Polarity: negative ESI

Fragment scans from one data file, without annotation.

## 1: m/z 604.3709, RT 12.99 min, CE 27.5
strong (>30%): 61.9883 78.9589 171.1024
medium (5-30%): 225.1497

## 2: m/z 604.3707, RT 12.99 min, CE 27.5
strong (>30%): 61.9884 78.9590 152.9956 171.1030 283.2639

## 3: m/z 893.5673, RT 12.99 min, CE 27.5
strong (>30%): 68.8105 98.3354

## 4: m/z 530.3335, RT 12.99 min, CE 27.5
strong (>30%): 61.9883
medium (5-30%): 69.0123

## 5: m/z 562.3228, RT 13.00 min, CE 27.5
strong (>30%): 61.9883 171.1021 211.1339

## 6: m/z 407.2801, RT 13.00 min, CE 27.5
strong (>30%): 407.2693 407.3244

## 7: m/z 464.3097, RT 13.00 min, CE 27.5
strong (>30%): 61.9883 402.3081 464.3104
medium (5-30%): 384.2994 446.2978

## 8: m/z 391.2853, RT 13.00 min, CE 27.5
strong (>30%): 329.2843 347.2952 391.2812

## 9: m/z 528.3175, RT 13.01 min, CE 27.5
strong (>30%): 61.9883
medium (5-30%): 68.8357 303.2327
weak (<5%): 98.3351

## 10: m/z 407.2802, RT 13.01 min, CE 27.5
strong (>30%): 72.9930 345.2790 363.2894

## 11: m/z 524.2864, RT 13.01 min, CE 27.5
strong (>30%): 61.9883
medium (5-30%): 152.9962

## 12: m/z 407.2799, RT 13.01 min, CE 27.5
strong (>30%): 345.2796 363.2891

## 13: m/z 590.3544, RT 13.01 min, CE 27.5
strong (>30%): 61.9883
medium (5-30%): 171.1027

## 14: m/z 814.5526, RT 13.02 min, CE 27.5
strong (>30%): 61.9882 78.9590 152.9958 279.2328 283.2640 284.2676
medium (5-30%): 69.0316

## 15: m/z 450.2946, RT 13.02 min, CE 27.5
strong (>30%): 69.0303 346.2829 414.3092 432.3237

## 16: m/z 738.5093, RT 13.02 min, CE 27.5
strong (>30%): 61.9883 78.9590 152.9958 279.2324 283.2646

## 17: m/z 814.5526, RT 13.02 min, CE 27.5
strong (>30%): 61.9883 78.9589 152.9959 279.2332 283.2646 284.2673

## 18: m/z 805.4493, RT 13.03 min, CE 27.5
strong (>30%): 61.9883 68.8460

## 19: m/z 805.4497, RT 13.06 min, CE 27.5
strong (>30%): 61.9883
medium (5-30%): 98.3365

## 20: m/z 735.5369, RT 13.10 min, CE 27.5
strong (>30%): 61.9883
medium (5-30%): 98.3336

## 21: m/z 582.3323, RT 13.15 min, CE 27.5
strong (>30%): 61.9883
medium (5-30%): 98.3371

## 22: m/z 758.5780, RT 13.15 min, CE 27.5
strong (>30%): 61.9883
medium (5-30%): 98.3363

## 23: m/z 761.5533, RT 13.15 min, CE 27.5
strong (>30%): 61.9883
weak (<5%): 255.2329 283.2427 327.2328

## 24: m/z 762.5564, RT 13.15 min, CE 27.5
strong (>30%): 255.2329 283.2430 327.2328
medium (5-30%): 61.9883 78.9590 140.0119 196.0380 229.1962 452.2782
weak (<5%): 59.0138 96.9695 122.0015 177.1646 256.2368

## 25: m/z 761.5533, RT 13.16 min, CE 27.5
strong (>30%): 61.9883
medium (5-30%): 255.2328
weak (<5%): 283.2427 327.2329

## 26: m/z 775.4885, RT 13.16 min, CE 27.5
strong (>30%): 61.9883
medium (5-30%): 75.0088 98.3357

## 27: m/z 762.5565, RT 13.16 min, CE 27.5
strong (>30%): 61.9883
medium (5-30%): 78.9590
weak (<5%): 152.9963 255.2332 279.2324 281.2481 283.2664 301.2187 303.2331

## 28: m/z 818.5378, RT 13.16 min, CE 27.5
strong (>30%): 61.9883
medium (5-30%): 255.2327
weak (<5%): 78.9590 122.9853 152.9960 256.2370 283.2639

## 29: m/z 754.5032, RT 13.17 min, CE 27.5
strong (>30%): 61.9882 255.2327 277.2173
medium (5-30%): 146.9660

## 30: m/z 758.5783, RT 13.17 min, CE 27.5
strong (>30%): 61.9882
medium (5-30%): 98.3331

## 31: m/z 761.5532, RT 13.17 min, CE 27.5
strong (>30%): 61.9883
medium (5-30%): 255.2329
weak (<5%): 78.9590 140.0120 283.2430 327.2327

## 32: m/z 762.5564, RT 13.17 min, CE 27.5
strong (>30%): 255.2328 283.2430 327.2327
medium (5-30%): 59.0137 61.9883 78.9591 140.0118 196.0380 229.1949
weak (<5%): 68.8895 177.1649 255.2052 256.2371 452.2790

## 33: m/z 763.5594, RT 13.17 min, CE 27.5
strong (>30%): 61.9883 255.2328 256.2362
medium (5-30%): 59.0137 78.9590 140.0119 196.0380 229.1961 283.2429 284.2464 327.2328 328.2361
weak (<5%): 452.2780 453.2813

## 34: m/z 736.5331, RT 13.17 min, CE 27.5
strong (>30%): 61.9883
medium (5-30%): 78.9589 152.9956 283.2635

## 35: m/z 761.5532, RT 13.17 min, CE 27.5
strong (>30%): 61.9883
medium (5-30%): 255.2328
weak (<5%): 78.9590 283.2430 327.2327

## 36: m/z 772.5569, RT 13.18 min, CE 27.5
strong (>30%): 61.9883 72.9931
medium (5-30%): 78.9590

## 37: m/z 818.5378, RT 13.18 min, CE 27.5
strong (>30%): 61.9883
medium (5-30%): 255.2329
weak (<5%): 68.9016 78.9590 152.9958 283.2649

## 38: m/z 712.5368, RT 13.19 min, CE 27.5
strong (>30%): 61.9883 72.9930 255.2328 277.2171
medium (5-30%): 78.9590

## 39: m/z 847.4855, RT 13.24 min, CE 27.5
strong (>30%): 61.9883
medium (5-30%): 78.9590 152.9958 255.2330

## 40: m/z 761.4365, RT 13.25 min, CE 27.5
strong (>30%): 61.9883
weak (<5%): 68.8508

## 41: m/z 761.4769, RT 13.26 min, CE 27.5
strong (>30%): 61.9883
medium (5-30%): 255.2329
weak (<5%): 78.9591 283.2440 327.2310

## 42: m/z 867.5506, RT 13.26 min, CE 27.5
strong (>30%): 61.9883

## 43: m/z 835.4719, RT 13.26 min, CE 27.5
strong (>30%): 61.9883
weak (<5%): 78.9590 152.9958 255.2324 283.2641

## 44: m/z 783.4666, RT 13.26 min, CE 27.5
strong (>30%): 61.9883 78.9590 152.9959 255.2328
medium (5-30%): 101.0243 122.9855 129.9759 256.2362 391.2251 392.2277

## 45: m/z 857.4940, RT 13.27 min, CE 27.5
strong (>30%): 61.9883
medium (5-30%): 78.9589 255.2328
weak (<5%): 98.3353

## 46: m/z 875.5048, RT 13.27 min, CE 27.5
strong (>30%): 61.9883
weak (<5%): 78.9592 98.3342 255.2331

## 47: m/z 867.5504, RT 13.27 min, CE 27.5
strong (>30%): 61.9883
weak (<5%): 68.7868 68.7907

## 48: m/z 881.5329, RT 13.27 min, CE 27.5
strong (>30%): 61.9883
medium (5-30%): 75.0087
weak (<5%): 78.9591 255.2338

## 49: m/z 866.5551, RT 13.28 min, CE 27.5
strong (>30%): 61.9883
medium (5-30%): 255.2329
weak (<5%): 78.9590

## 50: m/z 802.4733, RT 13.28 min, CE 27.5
strong (>30%): 61.9883
medium (5-30%): 255.2325
weak (<5%): 68.9005 72.9931 78.9590 152.9963

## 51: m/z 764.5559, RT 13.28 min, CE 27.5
strong (>30%): 61.9883
medium (5-30%): 78.9590 255.2328 256.2363
weak (<5%): 140.0118 152.9964 196.0379 257.2395 283.2423 284.2462 285.2489 327.2328 328.2361 329.2388

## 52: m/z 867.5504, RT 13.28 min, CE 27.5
strong (>30%): 61.9883
weak (<5%): 255.2338

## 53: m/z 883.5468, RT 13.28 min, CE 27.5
strong (>30%): 61.9883
medium (5-30%): 255.2335
weak (<5%): 78.9592 152.9958

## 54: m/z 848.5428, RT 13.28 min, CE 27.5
strong (>30%): 61.9883 78.9591 255.2328
medium (5-30%): 122.9854 125.0010 152.9958 256.2364 327.2326

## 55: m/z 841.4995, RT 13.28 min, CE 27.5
strong (>30%): 61.9883
weak (<5%): 78.9591 101.0246 115.0036 152.9958 255.2336

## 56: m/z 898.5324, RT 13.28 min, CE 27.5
strong (>30%): 69.1768 78.9591 98.3363 152.9959 255.2327

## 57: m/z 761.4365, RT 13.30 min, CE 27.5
strong (>30%): 61.9883

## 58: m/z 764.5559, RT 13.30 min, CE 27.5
strong (>30%): 61.9883
medium (5-30%): 78.9590 255.2327 256.2362
weak (<5%): 59.0135 140.0120 196.0382 257.2385 283.2436 284.2475 285.2506 327.2338 328.2372 329.2403

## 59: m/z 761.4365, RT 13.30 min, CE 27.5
strong (>30%): 61.9883
weak (<5%): 255.2332

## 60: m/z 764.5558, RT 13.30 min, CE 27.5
strong (>30%): 61.9883
medium (5-30%): 78.9589 255.2328 256.2366
weak (<5%): 140.0117 168.0432 257.2395 283.2431 284.2469 327.2327 328.2359 329.2396 745.7029

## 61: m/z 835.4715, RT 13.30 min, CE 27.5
strong (>30%): 61.9883
medium (5-30%): 255.2330
weak (<5%): 78.9590 152.9958 256.2372 283.2649

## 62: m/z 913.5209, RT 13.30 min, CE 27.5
strong (>30%): 78.9589 98.3342 255.2336

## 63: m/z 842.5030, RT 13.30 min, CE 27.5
strong (>30%): 61.9883
medium (5-30%): 87.0088 255.2328
weak (<5%): 78.9589 152.9964

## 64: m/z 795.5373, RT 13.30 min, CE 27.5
strong (>30%): 61.9883
medium (5-30%): 78.9590 245.0541 255.2328
weak (<5%): 96.9698 101.0245 122.9854 152.9960 168.0434 256.2366

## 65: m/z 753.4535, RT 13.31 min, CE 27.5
strong (>30%): 61.9883 255.2327 256.2359
medium (5-30%): 78.9590 122.9853 152.9955

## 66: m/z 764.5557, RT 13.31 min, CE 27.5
strong (>30%): 61.9883
medium (5-30%): 78.9590 255.2327 256.2360 257.2399 284.2464
weak (<5%): 140.0120 168.0429 196.0380 283.2427 285.2501 327.2330 328.2368 329.2393

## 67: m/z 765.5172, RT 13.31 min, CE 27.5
strong (>30%): 61.9883
medium (5-30%): 78.9590
weak (<5%): 62.9853 152.9961 255.2327 256.2361 257.2397

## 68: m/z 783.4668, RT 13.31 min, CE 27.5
strong (>30%): 61.9882 78.9590 152.9958 255.2326 256.2357
medium (5-30%): 101.0246

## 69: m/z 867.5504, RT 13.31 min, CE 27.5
strong (>30%): 61.9882
weak (<5%): 68.8865 255.2330

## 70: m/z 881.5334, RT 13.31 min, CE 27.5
strong (>30%): 61.9882
medium (5-30%): 75.0087 255.2324
weak (<5%): 98.3363

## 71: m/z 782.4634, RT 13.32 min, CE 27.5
strong (>30%): 61.9883 78.9590 152.9958 255.2328
medium (5-30%): 256.2357 391.2265 409.2339
weak (<5%): 96.9696 101.0243 327.2338 463.2245

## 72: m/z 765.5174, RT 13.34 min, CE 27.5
strong (>30%): 61.9883
medium (5-30%): 255.2327 256.2362
weak (<5%): 78.9591 122.9858 140.0118 152.9962 227.2025 257.2394 283.2442 284.2473 285.2500 328.2401 329.2397

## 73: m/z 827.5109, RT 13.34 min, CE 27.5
strong (>30%): 61.9883
medium (5-30%): 78.9590 96.9695 255.2323 256.2365 257.2370 283.2444 327.2329 394.7970 432.3803 583.1407 732.7159
weak (<5%): 98.0786 464.1136

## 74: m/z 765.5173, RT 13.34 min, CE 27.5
strong (>30%): 61.9883
medium (5-30%): 78.9590 255.2328 256.2366
weak (<5%): 59.9851 68.9010 140.0121 152.9962 227.2022 257.2390 283.2432 284.2468 328.2366 329.2401

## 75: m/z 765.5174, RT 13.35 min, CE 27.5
strong (>30%): 61.9883
medium (5-30%): 78.9591 255.2327 256.2363
weak (<5%): 62.9854 140.0116 152.9957 227.2019 257.2392 283.2438 284.2463 327.2334 328.2380 740.7532

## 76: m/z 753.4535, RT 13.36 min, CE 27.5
strong (>30%): 61.9883 78.9590 255.2329 256.2362
medium (5-30%): 69.0595 122.9853 152.9958

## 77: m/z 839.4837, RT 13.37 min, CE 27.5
strong (>30%): 61.9883 255.2328
medium (5-30%): 78.9590 101.0244 152.9958

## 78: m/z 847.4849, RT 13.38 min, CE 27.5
strong (>30%): 61.9883 255.2329
medium (5-30%): 78.9591 101.0243 152.9956

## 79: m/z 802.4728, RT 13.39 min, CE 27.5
strong (>30%): 61.9883
medium (5-30%): 78.9590 255.2333
weak (<5%): 101.0244 152.9958 281.2477

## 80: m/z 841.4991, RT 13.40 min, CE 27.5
strong (>30%): 61.9883
medium (5-30%): 255.2328
weak (<5%): 78.9592 101.0247

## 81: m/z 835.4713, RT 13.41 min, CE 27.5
strong (>30%): 61.9883
medium (5-30%): 255.2332
weak (<5%): 78.9590 129.9756 152.9959

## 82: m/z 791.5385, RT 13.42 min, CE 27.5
strong (>30%): 61.9883 78.9591 255.2328
medium (5-30%): 87.0087 122.9851 152.9958 256.2361 281.2485 282.2519 284.2466

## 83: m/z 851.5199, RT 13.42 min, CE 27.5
strong (>30%): 61.9883 255.2326 281.2487 283.2431 327.2324
medium (5-30%): 78.9590 140.0115 146.9658 196.0383 256.2359

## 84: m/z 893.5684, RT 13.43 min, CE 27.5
strong (>30%): 87.0087
medium (5-30%): 68.8937 88.0040 255.2329

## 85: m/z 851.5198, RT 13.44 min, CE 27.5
strong (>30%): 61.9883 255.2329 281.2487 283.2425 327.2331
medium (5-30%): 78.9590 140.0115 146.9655 196.0374 256.2360

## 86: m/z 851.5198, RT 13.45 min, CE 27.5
strong (>30%): 61.9883 255.2329 281.2484 283.2422 327.2326
medium (5-30%): 78.9590 124.8468 146.9662 256.2363 641.1886

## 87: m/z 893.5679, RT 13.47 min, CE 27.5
strong (>30%): 87.0087
medium (5-30%): 68.7764 68.8116

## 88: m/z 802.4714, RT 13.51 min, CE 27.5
strong (>30%): 61.9883
medium (5-30%): 78.9590 255.2327
weak (<5%): 281.2476

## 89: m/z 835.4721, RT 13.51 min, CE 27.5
strong (>30%): 61.9883
medium (5-30%): 78.9591 129.9757
weak (<5%): 152.9959 255.2330

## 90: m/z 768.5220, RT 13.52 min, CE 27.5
strong (>30%): 61.9883
medium (5-30%): 255.2329
weak (<5%): 62.9853 78.9590 122.9854 152.9959 227.2023 256.2367

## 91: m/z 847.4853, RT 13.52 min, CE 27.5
strong (>30%): 61.9883 255.2328
medium (5-30%): 78.9590 152.9955
